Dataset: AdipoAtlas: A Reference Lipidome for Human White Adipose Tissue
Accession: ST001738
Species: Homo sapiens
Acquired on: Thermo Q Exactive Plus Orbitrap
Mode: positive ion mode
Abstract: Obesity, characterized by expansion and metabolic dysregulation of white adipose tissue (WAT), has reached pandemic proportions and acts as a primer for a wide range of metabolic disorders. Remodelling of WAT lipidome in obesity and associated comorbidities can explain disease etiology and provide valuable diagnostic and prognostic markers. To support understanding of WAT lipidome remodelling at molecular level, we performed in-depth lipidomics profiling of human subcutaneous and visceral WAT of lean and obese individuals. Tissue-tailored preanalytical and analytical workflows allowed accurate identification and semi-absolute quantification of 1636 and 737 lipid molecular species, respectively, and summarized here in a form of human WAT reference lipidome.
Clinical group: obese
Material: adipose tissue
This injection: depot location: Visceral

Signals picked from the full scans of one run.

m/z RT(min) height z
181.029 5.58 1.2e7 -
151.098 5.58 4.8e6 -
163.098 5.60 7.1e6 1
199.001 5.62 2.3e7 1
157.975 5.62 9.5e6 1
158.013 5.62 6.1e6 1
199.039 5.62 4.2e6 1
151.098 5.63 4.2e6 -
181.028 5.70 1.2e7 1
153.114 5.70 4.4e6 1
151.098 5.70 4.4e6 -
529.400 5.79 8.3e6 1
163.098 5.79 7.5e6 -
151.098 5.79 4.4e6 -
214.090 5.80 6.0e7 -
265.204 5.80 9.3e6 2
343.296 5.81 6.7e6 1
199.001 5.87 1.8e7 1
157.975 5.87 7.8e6 1
181.028 5.87 6.9e6 1
244.198 5.87 5.5e6 2
158.013 5.87 4.8e6 -
163.098 5.90 7.3e6 1
158.027 5.90 5.0e6 -
199.001 5.93 1.5e7 1
157.975 5.93 6.4e6 1
158.013 5.93 4.2e6 -
181.028 5.93 6.9e6 1
153.114 5.93 3.9e6 1
180.978 5.99 3.9e6 -
284.972 6.00 8.7e6 1
344.984 6.00 7.0e6 1
262.981 6.00 6.0e6 1
186.995 6.02 3.4e8 -
236.071 6.02 1.0e7 1
584.983 6.02 5.7e6 1
241.975 6.03 9.3e6 -
187.999 6.05 1.6e7 1
351.001 6.06 3.6e8 -
271.002 6.06 1.1e7 -
500.992 6.06 5.6e6 -
418.989 6.06 5.3e6 -
336.986 6.06 4.5e6 -
163.098 6.06 7.3e6 -
236.071 6.07 1.0e7 -
679.013 6.09 1.3e8 1
761.016 6.09 9.1e7 1
843.019 6.09 7.2e7 1
925.022 6.09 3.9e7 1
1007.025 6.09 2.8e7 1
1089.029 6.09 1.3e7 1
884.021 6.09 1.1e7 1
1171.032 6.09 7.5e6 1
884.522 6.09 5.6e6 1
1048.027 6.09 4.6e6 2
268.998 6.10 9.6e8 1
433.004 6.10 4.0e8 1
515.008 6.10 3.1e8 1
597.010 6.10 1.9e8 1
802.018 6.10 1.3e7 1
720.015 6.10 1.2e7 2
254.983 6.10 8.8e6 1
966.024 6.10 8.4e6 1
925.524 6.10 6.8e6 2
843.521 6.10 5.9e6 1
761.518 6.10 5.2e6 1
966.526 6.10 4.3e6 -
352.005 6.12 3.4e7 1
814.571 6.12 6.4e6 1
802.520 6.12 5.9e6 -
679.013 6.18 5.4e7 1
761.016 6.18 3.3e7 -
352.005 6.18 1.7e7 1
788.556 6.18 1.4e7 1
598.014 6.18 1.2e7 1
1007.025 6.18 9.4e6 -
844.022 6.18 5.8e6 -
870.559 6.18 4.9e6 1
802.018 6.18 4.3e6 -
344.984 6.18 4.2e6 -
1089.029 6.18 3.8e6 -
214.090 6.23 5.9e7 -
766.574 6.25 1.1e7 1
914.585 6.25 1.1e7 1
262.981 6.25 4.3e6 1
832.582 6.25 3.5e7 1
810.600 6.25 3.1e7 1
830.566 6.25 1.5e7 1
808.585 6.25 1.3e7 1
828.551 6.25 1.1e7 1
806.569 6.25 1.1e7 1
912.569 6.25 4.5e6 1
163.098 6.28 6.8e6 1
158.027 6.28 5.4e6 -
811.604 6.30 7.8e6 -
886.554 6.30 7.0e6 1
199.001 6.33 3.9e6 -
782.569 6.34 6.6e7 1
804.551 6.34 3.9e7 1
768.590 6.34 9.2e6 1
770.607 6.34 6.3e6 1
780.554 6.34 6.0e6 1
790.572 6.34 5.5e6 1
794.606 6.34 5.5e6 1
792.589 6.34 4.3e6 1
764.556 6.37 1.2e7 1
812.617 6.37 8.4e6 1
766.574 6.37 5.8e6 1
834.599 6.37 4.7e6 1
158.027 6.39 5.4e6 -
163.098 6.40 6.0e6 1
199.001 6.43 5.5e6 1
742.574 6.44 3.3e7 1
744.591 6.44 1.2e7 1
786.600 6.45 1.5e8 1
784.585 6.45 6.8e7 1
808.582 6.45 4.7e7 1
806.567 6.45 2.2e7 1
824.556 6.45 6.0e6 1
198.185 6.45 4.0e6 -
760.585 6.49 8.8e7 1
758.569 6.49 8.4e7 1
780.551 6.49 1.7e7 1
753.613 6.49 6.1e6 1
756.554 6.49 4.6e6 1
163.098 6.51 6.2e6 -
758.569 6.54 2.1e8 1
760.584 6.54 2.0e8 1
780.551 6.54 4.7e7 1
782.567 6.54 4.4e7 1
786.600 6.54 4.4e7 1
788.616 6.54 2.0e7 1
784.586 6.54 1.1e7 1
808.582 6.54 9.1e6 1
718.574 6.54 6.8e6 1
770.605 6.54 6.2e6 1
796.524 6.54 5.5e6 1
798.541 6.54 4.4e6 1
810.599 6.54 4.4e6 1
158.027 6.57 4.3e6 -
775.594 6.58 1.1e7 1
772.622 6.58 4.2e6 1
753.613 6.59 7.3e7 1
732.554 6.59 6.7e7 1
744.590 6.59 1.5e7 1
754.535 6.59 9.4e6 1
747.609 6.59 6.6e6 1
730.538 6.59 5.9e6 1
752.607 6.59 4.4e6 -
746.570 6.59 4.3e6 1
734.569 6.62 1.1e8 1
756.552 6.62 1.7e7 1
746.606 6.62 1.3e7 -
707.541 6.65 1.1e7 -
720.554 6.65 8.3e6 1
762.600 6.65 3.9e6 -
214.090 6.68 5.4e7 -
706.538 6.69 2.1e7 -
720.590 6.69 9.0e6 1
275.110 6.74 5.9e6 1
214.090 6.75 5.6e7 -
199.001 6.77 8.4e6 -
760.585 6.77 7.1e6 -
734.570 6.77 7.0e6 1
758.569 6.77 6.7e6 1
186.995 6.77 4.2e6 1
181.028 6.80 4.7e6 1
214.090 6.81 6.2e7 -
214.090 6.89 6.5e7 -
163.098 6.89 8.6e6 1
158.027 6.89 6.3e6 -
181.029 6.90 5.5e6 -
186.996 6.90 4.1e6 -
199.001 6.98 8.0e6 1
181.029 7.02 6.7e6 1
186.996 7.02 4.0e6 -
214.090 7.04 6.5e7 -
158.027 7.05 6.2e6 -
163.098 7.08 7.8e6 -
199.001 7.15 7.2e6 1
181.029 7.15 5.5e6 1
314.181 7.15 5.7e6 1
186.996 7.15 4.1e6 -
163.098 7.17 8.5e6 1
314.181 7.20 9.9e6 1
199.001 7.20 8.2e6 1
181.029 7.20 5.7e6 -
319.137 7.20 5.5e6 1
198.185 7.20 4.4e6 -
151.098 7.21 4.2e6 1
153.114 7.21 3.8e6 1
214.090 7.22 7.8e7 1
158.027 7.22 8.1e6 1
199.001 7.24 7.8e6 1
181.029 7.24 6.6e6 1
163.098 7.34 8.1e6 1
199.001 7.40 7.8e6 -
181.029 7.40 6.9e6 -
214.090 7.46 4.8e7 -
163.098 7.49 6.4e6 1
811.669 7.51 1.3e7 1
813.684 7.54 4.5e7 1
785.653 7.54 8.1e6 1
705.591 7.54 6.3e6 1
799.669 7.54 5.0e6 1
835.666 7.54 4.7e6 -
199.001 7.55 5.0e6 1
163.098 7.58 7.0e6 1
705.590 7.60 9.7e6 -
813.684 7.63 3.5e7 1
785.653 7.63 1.7e7 1
799.669 7.63 4.7e6 1
706.594 7.63 4.2e6 -
787.669 7.64 2.7e7 1
738.647 7.64 2.0e7 1
757.622 7.64 6.6e6 1
801.685 7.64 6.6e6 1
181.028 7.64 4.1e6 -
787.668 7.69 2.6e7 1
759.637 7.69 2.3e7 1
815.700 7.69 1.1e7 1
801.684 7.69 6.2e6 1
181.028 7.69 5.1e6 -
199.001 7.70 6.5e6 1
731.606 7.72 3.5e7 1
729.590 7.72 1.3e7 1
214.090 7.78 7.5e7 -
725.556 7.78 6.8e6 -
199.001 7.78 5.2e6 -
358.207 7.78 5.1e6 1
703.574 7.82 2.3e8 1
701.559 7.82 2.7e7 1
725.556 7.82 1.0e7 1
689.559 7.82 8.6e6 1
184.073 7.82 5.1e6 1
181.028 7.82 4.4e6 -
787.668 7.82 4.3e6 1
214.090 7.85 6.8e7 -
163.098 7.85 7.1e6 1
703.574 7.86 1.5e8 1
701.559 7.86 2.0e7 1
689.559 7.86 1.5e7 1
725.556 7.86 7.9e6 1
199.001 7.86 6.1e6 -
181.028 7.86 5.0e6 -
731.605 7.86 4.0e6 1
184.073 7.86 4.0e6 -
675.544 7.90 2.2e7 1
426.358 7.90 6.0e6 -
647.512 7.95 1.7e7 1
181.028 7.95 4.2e6 -
158.027 7.96 6.7e6 -
647.512 8.00 3.9e7 1
403.361 8.00 1.3e7 1
703.575 8.00 1.2e7 1
400.342 8.00 7.1e6 1
181.028 8.00 5.2e6 1
669.494 8.00 4.5e6 1
675.543 8.00 4.1e6 1
199.001 8.01 6.3e6 1
214.090 8.09 8.0e7 -
163.098 8.09 9.8e6 1
158.027 8.09 7.9e6 -
529.400 8.11 1.7e7 1
480.345 8.11 8.7e6 1
522.356 8.11 5.3e6 1
524.372 8.11 4.2e6 1
214.090 8.15 7.6e7 -
381.367 8.16 7.2e6 1
520.340 8.19 4.5e6 1
496.340 8.23 1.5e7 1
199.001 8.23 6.6e6 -
181.029 8.23 6.6e6 1
544.340 8.24 7.7e6 1
524.372 8.27 2.5e7 1
181.029 8.27 4.2e6 -
214.090 8.30 7.6e7 -
163.098 8.30 7.8e6 1
158.027 8.30 7.3e6 -
524.371 8.32 2.3e7 1
199.001 8.32 5.9e6 -
544.339 8.32 4.8e6 1
529.400 8.33 8.6e7 1
522.356 8.33 2.7e7 1
551.381 8.33 7.3e6 1
528.393 8.33 5.3e6 -
402.233 8.33 4.7e6 1
199.001 8.36 6.4e6 -
520.340 8.40 2.5e7 1
181.028 8.40 5.3e6 1
518.322 8.43 1.1e7 1
181.029 8.43 5.5e6 -
496.340 8.44 9.2e7 1
163.098 8.46 9.2e6 1
158.027 8.46 7.4e6 -
199.001 8.48 6.1e6 -
181.029 8.53 6.0e6 1
199.001 8.53 5.8e6 1
494.324 8.53 3.8e6 1
214.090 8.55 7.3e7 -
181.029 8.61 5.7e6 1
199.001 8.62 6.3e6 1
158.027 8.63 6.2e6 -
163.098 8.64 7.6e6 -
181.029 8.68 6.0e6 -
181.029 8.71 5.3e6 -
214.090 8.73 8.6e7 -
214.090 8.81 7.0e7 -
163.098 8.87 5.9e6 -
214.090 8.90 7.1e7 -
181.029 8.96 4.8e6 1
291.236 8.96 4.5e6 1
199.001 9.00 5.2e6 1
214.090 9.00 9.4e7 -
214.090 9.06 8.4e7 -
163.098 9.06 9.8e6 -
158.027 9.06 8.7e6 1
181.029 9.07 5.4e6 -
214.090 9.12 7.8e7 -
163.098 9.18 9.4e6 -
199.001 9.21 6.1e6 1
181.029 9.21 5.8e6 1
181.029 9.38 6.1e6 1
214.090 9.40 7.3e7 -
181.029 9.43 6.6e6 1
199.001 9.43 6.6e6 -
163.098 9.45 9.3e6 -
163.098 9.56 1.0e7 -
181.029 9.57 5.5e6 -
199.001 9.60 5.6e6 -
214.090 9.66 8.6e7 -
158.027 9.66 9.2e6 1
212.074 9.66 4.8e6 -
199.001 9.70 6.2e6 -
181.029 9.70 5.1e6 -
214.090 9.73 6.6e7 -
235.238 9.76 6.4e7 1
181.029 9.76 5.4e6 1
163.098 9.79 9.3e6 1
158.027 9.79 8.7e6 -
158.027 9.83 6.2e6 -
235.238 9.85 2.1e7 1
181.029 9.85 4.6e6 -
199.001 9.86 5.4e6 1
214.090 9.90 8.9e7 -
216.085 9.90 4.1e6 -
235.238 9.95 4.7e6 1
199.001 9.96 6.1e6 1
181.029 9.96 5.7e6 1
214.090 9.96 6.9e7 -
181.029 10.04 4.7e6 -
163.098 10.07 9.0e6 1
199.001 10.11 5.8e6 1
181.029 10.11 5.8e6 1
214.090 10.16 9.8e7 -
163.098 10.16 1.0e7 1
158.027 10.16 9.3e6 1
216.085 10.16 4.3e6 -
214.090 10.21 8.3e7 -
199.001 10.26 6.4e6 1
181.029 10.26 6.0e6 1
214.090 10.28 8.7e7 -
163.098 10.28 8.9e6 -
158.027 10.28 8.6e6 -
199.001 10.30 4.9e6 1
181.029 10.31 5.1e6 1
214.090 10.34 7.9e7 -
199.001 10.37 6.2e6 1
181.029 10.37 5.6e6 1
163.098 10.44 8.3e6 -
163.098 10.49 9.7e6 1
199.001 10.52 6.1e6 1
181.029 10.52 5.7e6 1
214.090 10.54 7.6e7 -
181.029 10.60 6.0e6 1
199.001 10.60 6.0e6 1
214.090 10.65 7.5e7 -
181.029 10.68 6.4e6 1
199.001 10.72 6.3e6 -
163.098 10.74 9.0e6 -
158.027 10.82 7.6e6 1
214.090 10.83 9.7e7 -
214.090 10.91 9.2e7 -
199.001 10.97 6.2e6 -
181.029 10.97 6.1e6 1
214.090 11.01 9.7e7 -
163.098 11.01 9.6e6 1
158.027 11.01 8.9e6 -
204.123 11.11 5.1e6 1
214.090 11.12 7.5e7 -
181.029 11.14 8.2e6 1
204.123 11.14 4.9e6 -
199.001 11.17 6.5e6 1
163.098 11.23 7.4e6 1
181.029 11.27 6.5e6 1
199.001 11.27 6.1e6 -
158.027 11.33 7.3e6 -
163.098 11.33 6.8e6 1
181.029 11.36 4.8e6 -
199.001 11.42 6.8e6 -
